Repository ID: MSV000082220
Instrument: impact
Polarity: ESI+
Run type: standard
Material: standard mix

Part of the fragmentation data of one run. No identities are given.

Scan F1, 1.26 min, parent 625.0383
622.0289=100  623.0315=20  540.0061=12
477.9901=4  558.0165=4  475.9933=3
455.9875=2

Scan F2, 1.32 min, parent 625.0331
622.0293=100  623.0323=18  540.0068=11
558.0157=4  477.9896=4  475.9926=3
393.9701=2  455.9872=2

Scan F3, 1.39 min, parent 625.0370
622.0298=100  623.0323=20  540.0067=10
477.9888=4  558.0162=3  475.9938=2
393.9715=2

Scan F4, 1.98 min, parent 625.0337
622.0296=100  623.0330=19  540.0063=12
477.9895=4  558.0166=4  475.9934=3
393.9714=2  455.9881=2

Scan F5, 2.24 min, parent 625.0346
622.0302=100  623.0328=20  540.0073=11
477.9895=4  558.0175=4  393.9711=2
475.9941=2  455.9889=2

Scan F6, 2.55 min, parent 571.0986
301.0732=100  293.0146=17  302.0755=14
279.0930=5  303.0715=5  294.0164=3
226.0259=3  297.2398=2

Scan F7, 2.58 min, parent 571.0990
301.0734=100  293.0142=18  302.0763=11
303.0707=4  294.0179=2  226.0264=2

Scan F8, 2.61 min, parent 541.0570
156.0117=100  271.0320=85  272.0335=11
157.0152=8  273.0286=7  108.0439=6
116.0276=3  158.0087=3

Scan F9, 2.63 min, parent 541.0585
156.0115=100  271.0320=79  108.0450=13
157.0145=12  272.0303=12  273.0300=9
116.0268=6  498.5011=5

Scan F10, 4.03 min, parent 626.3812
623.0328=100  624.0349=27  541.0104=11
622.0282=5  559.0189=4  478.9939=3
542.0112=3  476.9997=3  477.9939=2
393.9702=2

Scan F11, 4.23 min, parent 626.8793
624.0342=100  623.0315=37  625.0337=14
542.0081=9  541.0081=6  477.9878=6
479.9970=5  622.0278=5  478.9938=4
560.0179=4  133.0861=4  393.9663=3
73.0307=3  415.9744=3  540.0034=3
457.9945=3

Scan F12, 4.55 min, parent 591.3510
278.1910=100  279.1940=21  233.1336=15
234.1365=3  280.1970=2  105.0699=2

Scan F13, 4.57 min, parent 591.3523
278.1904=100  279.1961=23  233.1325=16
117.0685=7  234.1354=5  280.2021=3

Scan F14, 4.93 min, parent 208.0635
184.1112=100  70.9808=15

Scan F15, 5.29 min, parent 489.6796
342.1185=100  333.1139=81  328.1026=51
268.0977=38  319.0979=32  314.0872=26
305.0822=12  343.1211=11  489.6798=10
334.1158=9  388.1079=8  269.1008=7
329.1051=5  276.0914=4  370.0978=4
258.0807=4  320.1012=3  360.0769=3
240.0704=3  315.0898=3  316.0862=3
342.0685=2

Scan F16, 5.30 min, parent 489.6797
342.1185=100  333.1139=74  328.1027=57
268.0976=46  314.0871=31  319.0982=31
305.0831=13  343.1214=10  388.1080=9
334.1150=8  269.1010=8  489.6789=8
276.0918=5  329.1064=5  370.0970=5
258.0806=4  342.0702=3  316.0862=3
320.1005=3  315.0913=3  360.0768=3
294.1019=3

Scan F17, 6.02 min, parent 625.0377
622.0297=100  623.0323=18  540.0065=10
558.0168=4  477.9904=4  475.9947=2

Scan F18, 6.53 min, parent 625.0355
622.0302=100  623.0330=19  540.0073=11
477.9908=4  558.0167=4  475.9941=2
393.9708=2

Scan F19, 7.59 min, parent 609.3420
609.3421=100  232.1262=5  144.0813=5

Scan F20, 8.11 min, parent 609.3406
609.3387=100

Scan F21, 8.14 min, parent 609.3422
609.3392=100  133.0839=5

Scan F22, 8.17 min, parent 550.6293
550.6306=100  298.3490=4

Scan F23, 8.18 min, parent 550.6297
550.6302=100  298.3460=4

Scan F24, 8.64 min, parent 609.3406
609.3403=100  413.2679=5  607.3237=3

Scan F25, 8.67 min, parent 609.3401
609.3411=100  177.1143=3

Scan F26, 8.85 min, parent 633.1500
633.1509=100  357.0691=16  356.0702=9
355.0702=9  223.0629=9  287.0096=6
282.0531=6  299.0590=5  358.0671=5
361.0308=5  285.0102=5  225.0506=4
373.0972=3  266.9999=3  301.0581=3
149.0459=3  268.9983=3  631.0156=3
286.0169=3  281.0578=3  343.0141=3
208.0344=3

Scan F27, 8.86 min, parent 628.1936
355.0699=100  223.0639=51  299.0623=41
356.0712=39  285.0122=37  371.1022=29
281.0525=28  359.0284=24  357.0705=22
225.0435=18  341.0159=15  224.0661=14
626.3513=14  300.0613=9  266.9968=9
297.0836=8  429.0866=7  373.0919=7
282.0534=6  360.0336=6  301.0612=5
287.0058=5

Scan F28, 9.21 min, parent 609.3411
609.3387=100  607.3230=2

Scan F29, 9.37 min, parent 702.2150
355.0705=100  359.0290=52  356.0703=52
299.0620=48  223.0637=46  371.1026=34
285.0086=28  357.0675=28  281.0522=23
225.0435=19  429.0917=18  297.0849=16
341.0192=16  360.0270=15  430.0891=13
372.1030=12  342.0181=11  361.0252=10
267.0001=10  300.0616=10  286.0135=9
149.0445=9

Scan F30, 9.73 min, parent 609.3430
609.3402=100  607.3184=3  198.8609=2

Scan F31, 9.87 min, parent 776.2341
355.0689=100  359.0271=44  299.0612=42
371.1018=31  356.0740=30  223.0647=28
429.0908=24  285.0086=22  341.0200=21
357.0690=19  773.4206=11  225.0426=11
281.0517=11  373.0931=9  149.0453=8
360.0309=8  300.0626=8  445.1306=7
297.0817=7  372.1086=7  430.0875=7
224.0632=6

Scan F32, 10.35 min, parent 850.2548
355.0703=100  371.1027=38  299.0638=36
356.0718=31  223.0637=27  359.0281=27
429.0905=18  357.0677=16  281.0504=12
285.0104=12  360.0310=12  430.0913=11
297.0808=9  341.0134=7  267.0005=7
300.0639=6  372.1129=6  149.0454=5
361.0301=5  301.0560=5  431.0893=5
445.1227=5

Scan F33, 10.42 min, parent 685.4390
685.4373=100  496.2754=1

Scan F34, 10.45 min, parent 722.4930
685.4371=100  686.4411=22  551.3297=15
607.3934=15  495.2670=14  663.4545=10
552.3334=8  608.3957=6  664.4604=5
496.2673=5  439.2066=2  609.3964=2

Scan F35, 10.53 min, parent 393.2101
393.2090=100  391.2111=25

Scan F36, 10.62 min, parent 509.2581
509.2573=100  507.2423=15

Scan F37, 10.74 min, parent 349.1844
349.1835=100  347.1703=11

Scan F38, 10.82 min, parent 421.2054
421.2055=100  419.2096=6  80.9488=4

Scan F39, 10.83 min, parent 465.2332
465.2334=100  462.2271=8  463.2285=8

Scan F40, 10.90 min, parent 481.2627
481.2612=100  479.2465=23  421.2046=6
479.4352=5

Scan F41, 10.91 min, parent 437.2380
437.2368=100  435.2232=12  377.1898=4

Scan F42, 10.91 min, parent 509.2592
509.2584=100  507.2492=13  507.2068=4

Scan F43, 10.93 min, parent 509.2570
509.2583=100  507.3303=11  507.2509=10
158.9619=6

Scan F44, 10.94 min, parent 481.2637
481.2617=100  479.2469=15  421.2029=7
478.7295=7  461.4304=5

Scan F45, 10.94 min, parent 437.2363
437.2369=100  435.2193=11

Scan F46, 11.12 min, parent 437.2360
437.2370=100  435.2238=20

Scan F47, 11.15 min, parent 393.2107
393.2121=100  391.2027=18

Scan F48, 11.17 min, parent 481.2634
481.2627=100  479.2489=17  461.4343=9
421.3687=6  90.9758=5  80.9486=5

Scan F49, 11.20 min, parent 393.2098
393.2108=100  391.2066=27  391.1602=7
158.9675=7  122.0885=4  82.9439=4

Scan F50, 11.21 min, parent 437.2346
437.2367=100  435.2200=10

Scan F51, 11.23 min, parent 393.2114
393.2119=100  391.2051=23  158.9660=5
132.9864=4

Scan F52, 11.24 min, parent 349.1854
349.1844=100  347.1725=15

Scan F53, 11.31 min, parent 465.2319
465.2326=100  462.2362=9  463.2164=7
158.9619=6

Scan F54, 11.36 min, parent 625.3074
622.0297=100  623.0346=23  625.3048=16
540.0053=12  558.0162=5  475.9944=4
477.9871=4  413.9792=4  541.0096=3
455.9921=3  393.9744=3  158.9622=2
415.9763=2

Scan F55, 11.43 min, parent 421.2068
421.2059=100  419.1903=12  90.9776=11
158.9625=8  216.9211=8  146.9825=4

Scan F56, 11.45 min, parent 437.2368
437.2358=100  435.2192=15

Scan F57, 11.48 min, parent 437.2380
437.2354=100  435.2240=14

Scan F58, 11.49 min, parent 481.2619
481.2637=100  479.2416=13  90.9777=6
461.4258=6  462.4238=6  80.9499=5
421.2059=4  158.9652=4

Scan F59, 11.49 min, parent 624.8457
622.0303=100  623.0317=20  540.0070=13
477.9900=5  475.9947=4  455.9944=4
558.0212=3  226.9509=3  413.9771=2
541.0073=2  393.9756=2  331.9538=2
158.9648=2

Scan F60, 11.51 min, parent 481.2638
481.2637=100  479.2460=22  461.4268=13
226.9566=4  90.9778=4  478.7430=4
80.9474=3
